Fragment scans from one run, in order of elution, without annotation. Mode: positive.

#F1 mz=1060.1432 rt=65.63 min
strong (>30%): 536.576 524.576 431.303
medium (5-30%): 622.649 510.556 473.346 472.334 471.337 459.334 184.072

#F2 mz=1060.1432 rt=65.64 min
strong (>30%): 536.803 524.775
medium (5-30%): 1042.152 550.899 472.663 431.449
weak (<5%): 1028.095 525.551 510.795 473.498

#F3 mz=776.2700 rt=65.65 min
strong (>30%): 301.059 239.095 227.039 226.043 225.043 223.081 222.085 221.084 184.073 149.045

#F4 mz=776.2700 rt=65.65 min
strong (>30%): 759.274 758.075 719.780 371.249 297.178 295.276 223.171 222.122 221.158
medium (5-30%): 372.256

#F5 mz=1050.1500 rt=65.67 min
strong (>30%): 526.583 525.580 524.576
weak (<5%): 296.331 268.300

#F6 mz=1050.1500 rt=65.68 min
strong (>30%): 526.705 525.743 524.808

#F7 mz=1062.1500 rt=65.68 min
strong (>30%): 538.592 537.580 525.580 524.576
medium (5-30%): 552.606 536.577 526.587 510.558 459.334 300.325

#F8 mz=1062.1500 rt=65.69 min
strong (>30%): 538.749 526.803 525.773 524.770
medium (5-30%): 1044.205 1030.171 552.803 537.792 536.884 459.428

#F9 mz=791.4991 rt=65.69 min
strong (>30%): 775.766 774.988 773.761 736.797 607.763 435.684 322.144
medium (5-30%): 668.867 606.924 605.794

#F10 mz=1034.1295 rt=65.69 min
strong (>30%): 524.576 510.561
medium (5-30%): 296.331 268.300 254.284
weak (<5%): 506.565 492.550 282.316

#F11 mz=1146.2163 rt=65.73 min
strong (>30%): 622.649 524.576
medium (5-30%): 323.331 267.268
weak (<5%): 601.344 600.430 526.574 357.690 213.990 153.077

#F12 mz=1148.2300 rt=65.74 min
strong (>30%): 624.665 524.576
medium (5-30%): 623.654 622.651 620.627 526.586 525.578 300.325
weak (<5%): 356.390 323.330

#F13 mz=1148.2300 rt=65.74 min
strong (>30%): 624.840 623.868
medium (5-30%): 622.875 524.740
weak (<5%): 625.516 525.717

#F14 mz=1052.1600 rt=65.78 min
strong (>30%): 527.586 526.583 525.580
medium (5-30%): 528.589 524.576

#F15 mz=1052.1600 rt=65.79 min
strong (>30%): 527.774 526.795 525.825
medium (5-30%): 528.764 524.845

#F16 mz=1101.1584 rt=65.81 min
strong (>30%): 578.774 541.554 540.533 499.534
medium (5-30%): 1084.247 1070.273 527.561 526.522 525.539 524.800

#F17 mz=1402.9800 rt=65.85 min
strong (>30%): 1394.004 1385.556 1384.892 1371.413 1342.599 1142.060 852.882 841.800 800.795 784.511

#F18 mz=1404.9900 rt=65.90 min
strong (>30%): 1387.461 1345.528 1285.804 1202.292 1093.208 844.896 828.828 820.897 804.000 803.112

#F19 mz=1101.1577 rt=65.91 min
strong (>30%): 540.508
medium (5-30%): 1083.240 1052.563 541.477 525.544 524.908
weak (<5%): 1086.247 576.860 526.642 499.453

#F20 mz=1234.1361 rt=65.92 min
strong (>30%): 1217.490 712.120 711.042
medium (5-30%): 1203.615 1177.356 674.612 631.794 630.683 623.517 605.764

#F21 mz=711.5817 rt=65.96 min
strong (>30%): 655.521 599.459
medium (5-30%): 654.508 543.397
weak (<5%): 711.583 598.443

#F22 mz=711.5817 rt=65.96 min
strong (>30%): 655.756
medium (5-30%): 654.929 599.697
weak (<5%): 693.943 692.943 656.577 653.825

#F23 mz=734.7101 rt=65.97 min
strong (>30%): 717.927 716.973 715.961 184.136
medium (5-30%): 699.932 676.897 658.916 519.657 491.596 463.548

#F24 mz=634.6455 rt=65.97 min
strong (>30%): 616.847
medium (5-30%): 615.877 604.831 603.868
weak (<5%): 617.668 614.904 602.938

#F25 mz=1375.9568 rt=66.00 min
strong (>30%): 1358.847 1357.646 1340.726 1287.634 1113.166 1028.937 902.176 772.652 487.681 473.694

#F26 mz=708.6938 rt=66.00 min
strong (>30%): 691.854 690.922 652.694 651.716 650.925 537.739 439.503
medium (5-30%): 689.946 632.984 536.805

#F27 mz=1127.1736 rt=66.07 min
strong (>30%): 541.376 525.340 468.321
medium (5-30%): 566.384 526.346 519.659 499.365
weak (<5%): 810.681 252.179 150.175

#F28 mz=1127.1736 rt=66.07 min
strong (>30%): 541.528 540.524
medium (5-30%): 1110.193 566.560 527.601 526.508 525.533
weak (<5%): 567.558 543.488 542.521

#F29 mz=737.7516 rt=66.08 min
strong (>30%): 720.844 719.830 681.787
medium (5-30%): 702.942 701.968 679.942 677.932 674.985 625.882 438.712

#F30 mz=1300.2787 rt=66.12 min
strong (>30%): 1283.260 698.595
medium (5-30%): 1286.512 1243.432 1230.297 726.924 713.425 696.755 688.389 651.077

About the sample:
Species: Homo sapiens
Mass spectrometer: LTQ Orbitrap Velos
Method: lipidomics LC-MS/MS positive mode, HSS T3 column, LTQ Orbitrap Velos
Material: primary human airway epithelial cells
Treatment: icMERS-CoV infection
Time: 12 h
Data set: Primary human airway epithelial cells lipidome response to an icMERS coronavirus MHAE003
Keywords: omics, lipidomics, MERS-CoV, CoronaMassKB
